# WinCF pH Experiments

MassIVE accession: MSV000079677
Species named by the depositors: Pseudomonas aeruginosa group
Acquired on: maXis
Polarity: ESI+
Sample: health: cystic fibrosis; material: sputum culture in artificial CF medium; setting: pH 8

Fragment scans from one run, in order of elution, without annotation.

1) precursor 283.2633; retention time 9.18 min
91.052,999;97.100,991;109.098,968;107.084,953;102.090,697;93.067,619;84.081,573;95.081,534;228.901,519;127.030,503.

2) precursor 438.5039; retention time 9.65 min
438.503,999;109.098,116;283.270,74;83.044,72;166.082,66;253.118,66;217.096,63;240.234,63;281.250,63;273.184,62.

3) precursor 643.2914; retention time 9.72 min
643.291,999;640.422,129;640.203,101;286.313,95;136.078,85;264.268,84;86.095,80;348.277,74;112.084,73;246.155,71.

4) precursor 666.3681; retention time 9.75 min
621.314,999;509.187,452;622.317,413;264.266,285;565.243,243;335.177,239;510.192,230;223.052,215;433.153,174;271.204,151.

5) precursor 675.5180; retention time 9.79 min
675.518,999;509.182,76;321.243,52;377.262,43;561.408,24;335.179,23;621.312,22;672.482,21;279.111,19;565.249,17.

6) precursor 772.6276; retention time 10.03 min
184.073,999;574.556,162;264.269,153;592.567,146;265.267,91;185.075,75;754.615,62;575.560,55;252.269,47;563.561,44.

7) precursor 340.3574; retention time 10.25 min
340.357,999;88.072,106;240.231,92;81.068,67;182.109,65;50.894,63;151.121,61;96.076,60;105.069,60;188.105,58.

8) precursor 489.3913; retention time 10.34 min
487.410,999;443.390,822;124.086,744;487.481,653;487.366,594;489.386,575;486.505,516;95.083,503;151.111,470;455.343,444.

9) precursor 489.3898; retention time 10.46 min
489.393,999;125.133,975;180.106,915;205.154,867;420.231,855;486.499,842;184.127,831;126.024,806;149.093,806;227.196,795.

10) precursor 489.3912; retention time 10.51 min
487.339,999;443.388,923;366.148,858;148.116,846;419.229,846;234.148,820;111.111,807;247.107,794;335.289,769;139.110,756.

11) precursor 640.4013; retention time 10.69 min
640.406,999;240.115,520;241.122,332;242.126,312;638.390,297;509.548,228;264.266,208;232.098,196;508.542,192;124.084,182.

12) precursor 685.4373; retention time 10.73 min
685.439,999;683.430,216;671.617,198;99.114,170;132.098,158;185.110,152;250.254,152;97.100,149;470.418,145;360.975,143.

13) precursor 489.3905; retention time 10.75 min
487.406,999;124.084,787;486.502,661;132.106,645;145.102,637;163.124,629;166.098,621;133.104,606;155.012,606;107.088,598.

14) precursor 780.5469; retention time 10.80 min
184.071,999;780.550,374;146.981,355;663.457,231;721.479,222;597.486,216;723.485,199;86.092,190;599.498,185;722.477,183.

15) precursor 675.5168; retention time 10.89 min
675.520,999;551.327,257;663.449,234;495.263,212;264.282,144;321.234,136;607.392,133;101.071,122;377.263,122;570.552,122.

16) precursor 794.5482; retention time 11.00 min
663.454,999;551.328,535;607.392,508;664.457,427;608.393,304;132.100,261;130.157,242;665.461,236;552.328,148;495.268,132.

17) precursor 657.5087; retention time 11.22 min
657.509,999;89.057,164;187.033,162;655.381,149;377.271,144;501.199,144;523.611,144;243.215,142;305.140,137;187.779,135.

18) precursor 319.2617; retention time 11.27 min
163.107,999;97.078,930;137.064,871;259.160,871;253.125,836;222.181,825;165.126,790;317.193,778;110.000,755;180.135,732.

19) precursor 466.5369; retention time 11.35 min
466.537,999;270.319,56;242.287,54;254.243,51;101.071,48;85.096,45;91.056,45;254.286,38;464.415,36;152.091,34.

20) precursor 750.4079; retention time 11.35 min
709.381,999;184.073,713;710.381,644;711.385,571;712.388,320;606.566,165;747.614,157;607.548,121;124.999,107;337.279,107.

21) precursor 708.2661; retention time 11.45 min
667.240,999;669.238,484;668.240,334;670.238,102;708.264,97;184.070,91;671.219,74;607.389,72;651.202,71;551.329,60.

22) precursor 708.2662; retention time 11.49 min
667.239,999;708.272,610;669.238,511;668.242,500;184.074,458;670.246,433;607.394,311;101.069,296;664.456,233;686.256,184.

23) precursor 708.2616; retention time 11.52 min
667.238,999;708.265,523;669.234,515;184.071,449;663.457,427;705.567,274;668.254,240;565.561,236;706.479,221;706.563,200.

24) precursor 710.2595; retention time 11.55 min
667.237,999;668.242,513;669.234,485;670.238,308;671.220,184;651.205,181;653.211,136;184.070,126;264.262,116;573.481,110.

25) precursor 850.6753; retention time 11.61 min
850.675,999;604.142,150;596.495,72;185.121,68;87.040,64;190.112,64;749.713,62;184.072,61;132.099,60;371.099,60.

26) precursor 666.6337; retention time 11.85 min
264.266,999;282.277,367;252.268,326;265.270,267;283.266,141;310.289,139;628.609,137;243.083,121;213.107,118;408.395,109.

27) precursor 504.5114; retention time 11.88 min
504.516,999;124.087,379;501.377,371;501.515,359;149.022,304;501.469,285;502.528,285;290.065,281;501.425,281;329.138,273.

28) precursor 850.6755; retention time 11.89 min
850.673,999;355.070,194;356.075,168;186.126,164;848.703,164;213.149,133;742.444,117;115.073,115;184.071,113;297.079,109.

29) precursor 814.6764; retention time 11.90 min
184.073,999;634.617,383;617.605,337;264.271,309;616.598,244;252.269,212;604.605,202;635.608,179;184.099,162;618.618,144.

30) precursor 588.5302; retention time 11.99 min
588.527,999;585.472,225;585.606,203;124.085,172;286.305,167;545.369,165;227.201,160;264.268,152;572.379,152;283.269,150.
